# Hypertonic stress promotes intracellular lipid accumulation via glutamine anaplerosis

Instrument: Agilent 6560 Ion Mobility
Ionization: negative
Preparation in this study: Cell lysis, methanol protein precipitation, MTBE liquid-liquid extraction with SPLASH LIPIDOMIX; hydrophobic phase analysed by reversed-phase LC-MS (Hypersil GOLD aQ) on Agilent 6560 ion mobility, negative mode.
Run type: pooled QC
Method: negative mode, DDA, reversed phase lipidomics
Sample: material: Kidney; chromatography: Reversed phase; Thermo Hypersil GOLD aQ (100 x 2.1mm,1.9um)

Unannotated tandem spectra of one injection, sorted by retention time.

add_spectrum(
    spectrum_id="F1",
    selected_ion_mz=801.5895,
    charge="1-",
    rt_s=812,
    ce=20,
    mzs=[152.995, 253.216, 255.234, 281.250, 282.246, 283.259, 440.995, 656.560, 700.492, 741.590, 742.308, 742.536, 742.585],
    intensities=[6, 5, 34, 24, 6, 8, 6, 3, 6, 100, 5, 5, 14]
)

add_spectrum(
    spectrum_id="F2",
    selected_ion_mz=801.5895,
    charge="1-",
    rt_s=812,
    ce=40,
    mzs=[150.999, 152.993, 168.043, 187.000, 189.854, 203.085, 253.221, 255.234, 281.252, 281.335, 283.264, 310.666, 341.290, 391.306, 408.387, 617.024, 642.714, 668.512, 673.107, 741.591, 741.924, 742.066],
    intensities=[19, 10, 60, 34, 3, 28, 10, 25, 38, 10, 7, 3, 3, 5, 7, 20, 16, 3, 10, 100, 5, 5]
)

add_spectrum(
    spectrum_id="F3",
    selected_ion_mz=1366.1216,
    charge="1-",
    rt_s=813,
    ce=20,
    mzs=[754.572, 755.573, 813.587, 814.595, 814.706, 815.599],
    intensities=[26, 4, 5, 100, 4, 5]
)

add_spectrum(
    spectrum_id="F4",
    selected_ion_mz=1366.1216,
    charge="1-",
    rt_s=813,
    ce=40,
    mzs=[279.206, 305.249, 727.519, 752.568, 753.561, 754.575, 754.687, 754.922, 813.541, 814.588, 815.598],
    intensities=[4, 20, 4, 6, 6, 100, 6, 4, 3, 6, 6]
)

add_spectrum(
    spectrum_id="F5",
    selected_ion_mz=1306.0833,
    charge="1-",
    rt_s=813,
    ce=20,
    mzs=[141.089, 284.787, 291.231, 332.269, 557.363, 750.536, 751.544, 752.554, 753.554, 754.542, 754.831, 755.546, 909.039, 1286.039],
    intensities=[6, 6, 4, 4, 8, 7, 21, 16, 40, 100, 3, 8, 4, 7]
)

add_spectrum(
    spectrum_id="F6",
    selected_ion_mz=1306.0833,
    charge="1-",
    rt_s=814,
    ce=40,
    mzs=[242.223, 269.252, 283.263, 291.233, 305.248, 306.250, 307.134, 331.265, 332.270, 462.293, 537.012, 752.550, 753.558, 754.538, 755.545, 776.634, 809.556, 935.049, 1245.972],
    intensities=[5, 6, 20, 31, 56, 10, 3, 34, 24, 6, 6, 31, 52, 100, 17, 6, 5, 8, 4]
)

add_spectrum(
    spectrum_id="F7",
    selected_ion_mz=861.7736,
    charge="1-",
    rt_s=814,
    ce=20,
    mzs=[204.989, 205.993, 240.194, 272.129, 281.247, 282.251, 282.287, 283.228, 305.345, 311.166, 337.741, 350.875, 410.384, 411.963, 413.269, 433.499, 492.347, 512.239, 545.057, 581.301, 621.544, 635.009, 640.073, 654.820, 675.045, 760.403, 761.627, 801.603, 802.007, 802.587, 802.735, 818.057, 833.692, 855.832, 856.086, 861.783],
    intensities=[8, 20, 5, 24, 100, 65, 5, 8, 9, 39, 14, 4, 12, 5, 4, 4, 9, 7, 35, 41, 7, 26, 6, 9, 6, 3, 16, 17, 12, 11, 5, 13, 11, 10, 5, 31]
)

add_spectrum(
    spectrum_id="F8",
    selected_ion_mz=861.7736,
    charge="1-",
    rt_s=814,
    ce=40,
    mzs=[123.951, 224.006, 281.249, 281.300, 282.251, 283.262, 311.109, 311.168, 321.287, 351.045, 358.017, 404.145, 429.852, 599.318, 648.745, 688.498, 782.066, 803.701, 861.763],
    intensities=[3, 15, 100, 3, 43, 62, 14, 20, 7, 17, 19, 5, 4, 25, 4, 3, 11, 26, 16]
)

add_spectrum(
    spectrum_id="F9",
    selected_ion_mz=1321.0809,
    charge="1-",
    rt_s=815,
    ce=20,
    mzs=[305.238, 685.154, 767.541, 768.553, 769.458, 769.559, 770.014, 770.356, 770.560],
    intensities=[4, 12, 5, 100, 9, 60, 4, 4, 11]
)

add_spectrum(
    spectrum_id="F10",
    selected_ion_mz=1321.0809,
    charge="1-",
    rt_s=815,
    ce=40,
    mzs=[157.096, 242.104, 279.234, 281.249, 292.705, 304.240, 305.235, 307.265, 308.263, 309.026, 359.243, 426.245, 452.284, 766.525, 768.510, 768.557, 769.556, 770.745, 799.006, 950.525, 1149.929],
    intensities=[4, 10, 19, 37, 10, 10, 10, 14, 10, 14, 4, 4, 7, 5, 7, 100, 80, 4, 3, 7, 4]
)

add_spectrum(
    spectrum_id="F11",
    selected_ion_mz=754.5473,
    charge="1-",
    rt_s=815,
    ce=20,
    mzs=[151.042, 218.985, 283.268, 288.273, 291.233, 291.307, 305.244, 309.267, 321.284, 324.394, 331.264, 332.264, 333.277, 433.991, 439.303, 449.000, 468.295, 471.269, 480.309, 480.570, 480.799, 481.005, 584.924, 606.390, 612.045, 627.006, 635.996, 647.965, 651.020, 657.477, 666.306, 667.503, 708.687, 714.066, 736.032, 754.549],
    intensities=[11, 9, 48, 10, 100, 5, 16, 12, 20, 3, 36, 34, 12, 3, 14, 4, 3, 3, 11, 5, 4, 4, 3, 12, 5, 13, 6, 5, 4, 5, 16, 3, 7, 4, 3, 82]
)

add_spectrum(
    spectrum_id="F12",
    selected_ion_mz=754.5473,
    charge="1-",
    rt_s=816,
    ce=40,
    mzs=[125.092, 152.995, 196.035, 234.228, 241.218, 269.244, 273.221, 283.263, 284.998, 287.274, 291.230, 291.901, 296.241, 305.249, 323.010, 331.262, 331.989, 332.268, 333.271, 377.244, 388.994, 395.990, 439.296, 465.319, 487.920, 511.014, 519.620, 631.039, 706.245],
    intensities=[9, 26, 8, 27, 9, 18, 23, 80, 12, 12, 100, 6, 9, 17, 9, 17, 4, 14, 22, 6, 9, 11, 13, 6, 20, 8, 3, 10, 3]
)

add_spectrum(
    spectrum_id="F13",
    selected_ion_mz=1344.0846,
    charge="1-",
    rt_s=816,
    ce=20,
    mzs=[444.463, 789.550, 790.570, 791.556, 791.591, 792.555, 792.673, 793.563, 852.033, 1101.996],
    intensities=[5, 11, 3, 11, 6, 100, 5, 22, 4, 4]
)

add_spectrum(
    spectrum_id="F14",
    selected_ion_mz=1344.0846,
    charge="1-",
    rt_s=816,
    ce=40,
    mzs=[152.993, 283.237, 283.265, 285.259, 329.250, 330.254, 331.262, 373.240, 405.980, 436.287, 480.297, 544.859, 701.504, 703.516, 704.524, 724.528, 729.563, 730.573, 732.555, 733.544, 773.623, 789.552, 790.550, 791.573, 792.497, 792.556, 793.014, 793.496, 793.560, 1121.039],
    intensities=[5, 4, 14, 19, 22, 5, 4, 6, 7, 6, 8, 3, 12, 9, 9, 10, 5, 4, 19, 9, 4, 7, 10, 10, 8, 100, 4, 4, 20, 3]
)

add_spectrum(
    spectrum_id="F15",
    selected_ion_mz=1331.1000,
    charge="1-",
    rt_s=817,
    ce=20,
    mzs=[332.266, 654.994, 718.540, 719.540, 777.577, 778.411, 778.571, 779.579, 779.887, 780.532, 780.606, 830.174, 1132.050, 1167.042, 1312.973],
    intensities=[6, 8, 5, 6, 16, 3, 100, 87, 4, 6, 4, 4, 11, 8, 3]
)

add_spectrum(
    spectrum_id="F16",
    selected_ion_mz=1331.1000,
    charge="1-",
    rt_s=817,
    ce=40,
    mzs=[255.231, 256.240, 267.238, 331.262, 332.261, 333.226, 464.309, 489.293, 512.296, 659.320, 717.558, 718.511, 718.570, 718.779, 719.539, 719.574, 719.961, 725.763, 777.568, 778.568, 779.035, 779.574, 854.972, 882.620, 908.681, 1049.027, 1147.022],
    intensities=[26, 9, 9, 52, 9, 3, 8, 5, 4, 6, 6, 12, 8, 3, 14, 22, 5, 4, 7, 100, 4, 57, 9, 7, 3, 5, 5]
)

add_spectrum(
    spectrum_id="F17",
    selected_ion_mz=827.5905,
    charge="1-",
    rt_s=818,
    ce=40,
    mzs=[107.949, 168.042, 177.996, 210.174, 232.981, 253.216, 273.131, 279.230, 281.249, 281.961, 283.265, 284.263, 285.814, 293.243, 303.235, 304.240, 305.250, 307.268, 309.279, 315.050, 315.958, 429.202, 454.978, 459.011, 483.034, 499.963, 556.310, 564.452, 592.212, 600.533, 608.978, 626.921, 767.602, 767.992, 783.500],
    intensities=[7, 38, 17, 5, 10, 13, 20, 11, 100, 4, 46, 19, 3, 19, 9, 4, 16, 14, 46, 3, 6, 4, 11, 7, 4, 24, 10, 3, 4, 3, 17, 7, 13, 3, 7]
)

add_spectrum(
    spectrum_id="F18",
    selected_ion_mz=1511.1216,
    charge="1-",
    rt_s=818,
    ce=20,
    mzs=[160.439, 181.915, 305.698, 344.197, 606.212, 716.512, 723.498, 724.527, 725.532, 725.902, 728.641, 734.381, 735.482, 742.538, 743.537, 745.318, 750.543, 751.061, 751.139, 751.545, 752.567, 752.826, 768.562, 778.573, 780.579, 793.527, 831.535, 959.936, 960.520, 1001.385, 1045.485, 1484.794, 1492.243, 1494.042, 1502.911, 1511.125],
    intensities=[5, 7, 3, 2, 12, 10, 6, 24, 39, 2, 2, 7, 8, 9, 5, 2, 44, 3, 3, 25, 19, 2, 2, 9, 3, 4, 4, 3, 3, 7, 14, 3, 15, 4, 5, 100]
)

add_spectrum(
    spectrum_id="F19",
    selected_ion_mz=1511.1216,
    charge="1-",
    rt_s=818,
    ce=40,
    mzs=[277.216, 305.245, 306.241, 307.263, 463.300, 699.527, 716.522, 724.444, 724.527, 725.389, 725.530, 726.531, 742.546, 745.555, 749.015, 750.539, 751.549, 752.558, 752.626, 760.515, 767.541, 768.014, 778.575, 779.562, 788.555, 792.558, 793.747, 804.569, 889.570, 1066.020, 1197.610, 1284.994, 1339.268, 1347.018],
    intensities=[7, 26, 7, 9, 22, 4, 11, 5, 100, 3, 93, 11, 19, 14, 5, 55, 68, 31, 5, 10, 12, 4, 10, 6, 3, 8, 4, 11, 5, 4, 10, 4, 4, 5]
)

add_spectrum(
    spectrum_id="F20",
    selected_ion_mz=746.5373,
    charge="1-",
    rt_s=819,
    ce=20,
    mzs=[112.087, 130.993, 131.996, 251.056, 283.251, 283.797, 284.259, 327.236, 377.175, 377.248, 395.256, 405.275, 423.299, 431.987, 437.082, 450.976, 464.976, 477.342, 481.026, 482.025, 487.000, 506.986, 509.027, 529.506, 537.065, 552.976, 578.034, 583.071, 589.381, 658.491, 659.501, 659.848, 660.506, 661.089, 661.251, 687.534],
    intensities=[4, 52, 23, 6, 6, 7, 25, 20, 7, 100, 23, 27, 17, 25, 4, 10, 12, 7, 26, 8, 5, 6, 10, 43, 15, 21, 19, 14, 5, 34, 95, 10, 83, 15, 5, 53]
)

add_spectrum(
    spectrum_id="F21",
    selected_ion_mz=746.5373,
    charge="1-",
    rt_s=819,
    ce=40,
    mzs=[130.992, 211.022, 256.232, 281.248, 284.264, 309.203, 351.321, 368.980, 377.247, 378.242, 395.249, 404.978, 405.279, 406.786, 452.983, 479.001, 528.832, 559.980, 698.657],
    intensities=[10, 6, 7, 5, 15, 5, 4, 15, 100, 5, 6, 5, 13, 4, 6, 4, 3, 5, 6]
)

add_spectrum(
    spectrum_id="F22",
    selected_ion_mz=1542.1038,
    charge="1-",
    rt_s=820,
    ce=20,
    mzs=[226.993, 283.270, 371.130, 701.507, 746.526, 754.563, 760.508, 788.544, 789.550, 790.551, 791.098, 811.515, 846.137, 1291.221, 1508.529],
    intensities=[6, 4, 5, 4, 3, 3, 4, 100, 32, 7, 3, 3, 5, 8, 7]
)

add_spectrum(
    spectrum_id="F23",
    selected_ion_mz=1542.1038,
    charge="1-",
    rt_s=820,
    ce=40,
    mzs=[105.059, 133.475, 279.233, 283.260, 419.250, 437.264, 524.300, 548.904, 631.107, 634.357, 701.508, 702.517, 737.385, 745.493, 750.539, 757.552, 773.554, 788.542, 788.838, 789.548, 789.944, 790.554, 794.578, 983.029, 1294.024, 1382.012],
    intensities=[8, 3, 5, 5, 10, 9, 4, 5, 3, 3, 29, 26, 3, 5, 4, 4, 6, 100, 5, 32, 3, 7, 6, 5, 7, 4]
)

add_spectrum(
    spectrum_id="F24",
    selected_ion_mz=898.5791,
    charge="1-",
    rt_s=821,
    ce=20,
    mzs=[112.985, 113.086, 113.987, 168.990, 252.033, 268.829, 276.990, 277.025, 333.983, 343.000, 347.221, 347.426, 419.014, 465.356, 511.531, 532.260, 557.547, 557.596, 592.056, 627.053, 635.074, 638.979, 654.056, 665.692, 670.997, 674.994, 682.165, 695.070, 711.030, 747.074, 771.137, 814.560, 888.120],
    intensities=[100, 5, 29, 29, 3, 34, 30, 3, 10, 18, 16, 10, 6, 9, 24, 3, 4, 5, 9, 14, 5, 17, 6, 3, 5, 8, 4, 6, 11, 17, 5, 4, 9]
)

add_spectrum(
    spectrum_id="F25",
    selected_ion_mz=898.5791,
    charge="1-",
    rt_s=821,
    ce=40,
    mzs=[112.985, 128.992, 136.986, 164.192, 209.237, 225.071, 255.234, 307.261, 365.275, 403.262, 423.997, 446.670, 451.970, 487.938, 487.982, 505.328, 505.384, 511.413, 511.562, 524.028, 603.003, 714.046, 741.707, 760.611, 879.044],
    intensities=[100, 22, 11, 6, 4, 19, 43, 8, 19, 13, 22, 7, 11, 16, 4, 7, 10, 4, 3, 46, 11, 14, 23, 3, 4]
)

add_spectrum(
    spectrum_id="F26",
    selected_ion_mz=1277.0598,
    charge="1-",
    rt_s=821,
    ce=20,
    mzs=[169.087, 186.083, 339.011, 419.274, 723.544, 724.527, 725.128, 725.531, 725.763, 726.543, 727.431, 727.590, 950.054, 973.299, 980.961, 1136.964, 1153.060, 1199.063],
    intensities=[11, 4, 6, 13, 3, 100, 5, 94, 3, 33, 4, 3, 3, 7, 5, 6, 7, 6]
)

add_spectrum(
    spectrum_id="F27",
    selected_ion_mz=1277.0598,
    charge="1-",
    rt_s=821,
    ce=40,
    mzs=[101.021, 185.003, 305.248, 306.253, 355.036, 363.909, 431.010, 436.285, 438.302, 492.987, 501.330, 503.000, 580.969, 642.045, 673.023, 702.988, 723.509, 724.529, 725.530, 726.428, 726.539, 742.983, 799.075, 930.057, 956.764, 1121.687, 1138.028, 1186.320, 1193.040, 1258.977],
    intensities=[12, 11, 57, 26, 9, 4, 11, 15, 6, 4, 3, 6, 4, 7, 3, 4, 5, 74, 100, 4, 25, 5, 5, 6, 4, 5, 4, 7, 8, 6]
)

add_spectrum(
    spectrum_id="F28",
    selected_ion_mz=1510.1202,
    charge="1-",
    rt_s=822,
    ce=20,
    mzs=[122.327, 145.265, 173.039, 254.218, 332.264, 360.988, 461.454, 724.530, 725.388, 725.529, 726.042, 749.513, 750.545, 751.549, 752.552, 758.526, 766.559, 777.606, 779.562, 789.531, 790.540, 819.968, 906.897, 1105.114, 1244.921, 1405.022, 1426.158, 1510.121],
    intensities=[10, 3, 2, 7, 7, 5, 4, 22, 4, 11, 3, 5, 75, 12, 3, 4, 5, 3, 5, 2, 6, 7, 4, 3, 5, 2, 2, 100]
)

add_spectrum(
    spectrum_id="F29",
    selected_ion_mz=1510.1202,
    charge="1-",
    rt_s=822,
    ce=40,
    mzs=[259.242, 289.228, 303.232, 304.229, 305.245, 331.263, 360.290, 724.526, 750.544, 751.536],
    intensities=[3, 4, 26, 3, 14, 5, 6, 20, 100, 6]
)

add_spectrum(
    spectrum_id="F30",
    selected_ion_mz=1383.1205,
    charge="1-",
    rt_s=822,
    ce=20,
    mzs=[171.044, 391.167, 750.538, 770.567, 771.505, 771.567, 788.533, 829.590, 830.592, 831.596, 831.707, 832.599, 999.131, 999.287, 1079.068, 1239.110, 1289.350, 1351.215],
    intensities=[3, 4, 3, 14, 3, 17, 9, 3, 59, 100, 5, 11, 4, 8, 6, 4, 3, 6]
)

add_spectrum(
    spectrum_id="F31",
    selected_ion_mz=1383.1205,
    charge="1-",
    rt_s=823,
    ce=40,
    mzs=[167.983, 281.250, 282.248, 391.271, 477.005, 481.303, 489.321, 553.004, 770.572, 771.569, 772.578, 830.594, 831.587, 944.821, 984.089, 1119.863, 1343.162],
    intensities=[10, 14, 20, 4, 6, 6, 4, 8, 100, 99, 5, 18, 9, 3, 4, 5, 4]
)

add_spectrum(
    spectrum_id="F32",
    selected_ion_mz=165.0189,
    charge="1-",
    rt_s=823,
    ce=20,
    mzs=[107.015, 117.978, 129.042, 136.013, 146.987],
    intensities=[75, 67, 100, 67, 50]
)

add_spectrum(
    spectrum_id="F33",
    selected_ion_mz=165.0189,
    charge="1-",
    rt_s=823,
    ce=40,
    mzs=[106.198, 109.744, 111.158, 114.522, 129.196, 138.224],
    intensities=[39, 28, 28, 100, 28, 39]
)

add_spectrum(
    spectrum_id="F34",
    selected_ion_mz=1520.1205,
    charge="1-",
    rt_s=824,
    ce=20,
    mzs=[307.260, 464.316, 488.574, 488.638, 679.021, 724.527, 742.541, 750.395, 750.541, 750.956, 751.165, 751.544, 760.514, 766.532, 768.553, 769.555, 776.497, 788.541, 789.546, 790.555, 795.099, 830.588, 959.994, 1188.168, 1438.147, 1520.131],
    intensities=[4, 9, 12, 5, 3, 4, 12, 6, 100, 3, 3, 13, 9, 6, 81, 11, 5, 17, 16, 4, 3, 3, 4, 4, 4, 32]
)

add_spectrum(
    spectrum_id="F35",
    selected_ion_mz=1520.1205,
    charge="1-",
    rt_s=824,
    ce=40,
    mzs=[259.243, 279.234, 281.248, 303.232, 305.248, 306.252, 307.261, 464.320, 701.507, 701.745, 726.537, 742.541, 750.543, 751.006, 751.545, 766.539, 768.550, 776.560, 788.541, 792.544, 939.998],
    intensities=[4, 4, 6, 33, 15, 4, 5, 6, 15, 5, 4, 3, 100, 3, 8, 3, 46, 12, 19, 7, 4]
)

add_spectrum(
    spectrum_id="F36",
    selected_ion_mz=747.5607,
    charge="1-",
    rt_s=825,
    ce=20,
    mzs=[123.046, 130.990, 192.179, 193.010, 194.984, 223.098, 241.213, 253.212, 255.228, 282.247, 377.242, 378.246, 424.284, 450.359, 452.310, 456.185, 459.026, 463.331, 495.360, 496.994, 540.029, 560.992, 576.438, 585.998, 616.415, 659.499, 659.990, 660.503, 663.030, 680.036, 687.549, 687.961, 701.521, 701.553, 729.038, 729.616],
    intensities=[71, 49, 35, 57, 32, 6, 86, 59, 12, 36, 38, 9, 30, 5, 17, 6, 18, 30, 10, 27, 13, 17, 7, 53, 12, 9, 5, 95, 17, 56, 100, 11, 12, 24, 20, 36]
)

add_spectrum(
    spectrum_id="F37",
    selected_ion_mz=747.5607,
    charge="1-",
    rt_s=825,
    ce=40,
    mzs=[100.047, 111.848, 130.991, 131.024, 132.017, 166.805, 168.040, 255.228, 278.977, 301.699, 303.236, 354.680, 363.994, 377.248, 377.712, 378.248, 378.936, 380.738, 385.291, 403.256, 405.279, 405.314, 446.981, 463.326, 475.995, 502.984, 512.979, 560.983, 567.068, 603.288, 645.645, 685.682, 687.550, 688.736, 689.640, 733.370],
    intensities=[7, 4, 54, 5, 6, 11, 76, 32, 23, 5, 63, 8, 23, 100, 14, 60, 8, 10, 58, 85, 39, 7, 27, 59, 94, 31, 5, 17, 32, 5, 28, 20, 40, 10, 24, 5]
)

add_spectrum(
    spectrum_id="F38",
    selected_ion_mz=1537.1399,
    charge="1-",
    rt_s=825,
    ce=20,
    mzs=[303.233, 308.301, 328.305, 516.981, 705.175, 731.496, 740.556, 750.543, 750.776, 751.421, 751.549, 751.670, 751.720, 752.562, 754.575, 763.565, 766.529, 767.502, 768.551, 769.555, 776.562, 777.592, 778.585, 781.547, 789.550, 804.568, 804.599, 804.656, 903.090, 1176.788, 1176.823, 1203.819, 1395.083, 1482.903, 1509.887, 1537.138],
    intensities=[6, 2, 3, 3, 5, 2, 4, 43, 3, 2, 7, 3, 2, 6, 2, 3, 3, 4, 16, 2, 4, 5, 4, 2, 2, 3, 3, 5, 2, 3, 2, 3, 2, 3, 2, 100]
)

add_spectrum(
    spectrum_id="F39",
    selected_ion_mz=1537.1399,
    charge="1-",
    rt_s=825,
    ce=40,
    mzs=[261.245, 282.251, 289.849, 303.232, 304.245, 305.245, 331.268, 357.273, 446.296, 464.322, 716.557, 726.503, 727.421, 742.534, 743.535, 750.176, 750.541, 750.986, 751.547, 752.234, 752.544, 753.068, 768.563, 770.570, 776.557, 777.568, 778.569, 782.182, 789.549, 791.566, 794.561, 1519.127, 1537.151],
    intensities=[5, 13, 4, 36, 11, 4, 6, 9, 5, 11, 5, 3, 3, 12, 6, 4, 100, 6, 97, 3, 21, 5, 5, 11, 16, 5, 7, 3, 6, 6, 6, 4, 6]
)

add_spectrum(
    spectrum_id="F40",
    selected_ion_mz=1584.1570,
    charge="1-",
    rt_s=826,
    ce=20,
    mzs=[219.496, 292.982, 762.538, 762.585, 788.544, 789.551, 790.556, 798.521, 798.597, 813.530, 814.588, 866.619, 1546.174, 1584.161],
    intensities=[6, 3, 3, 7, 100, 26, 3, 5, 6, 4, 12, 6, 3, 33]
)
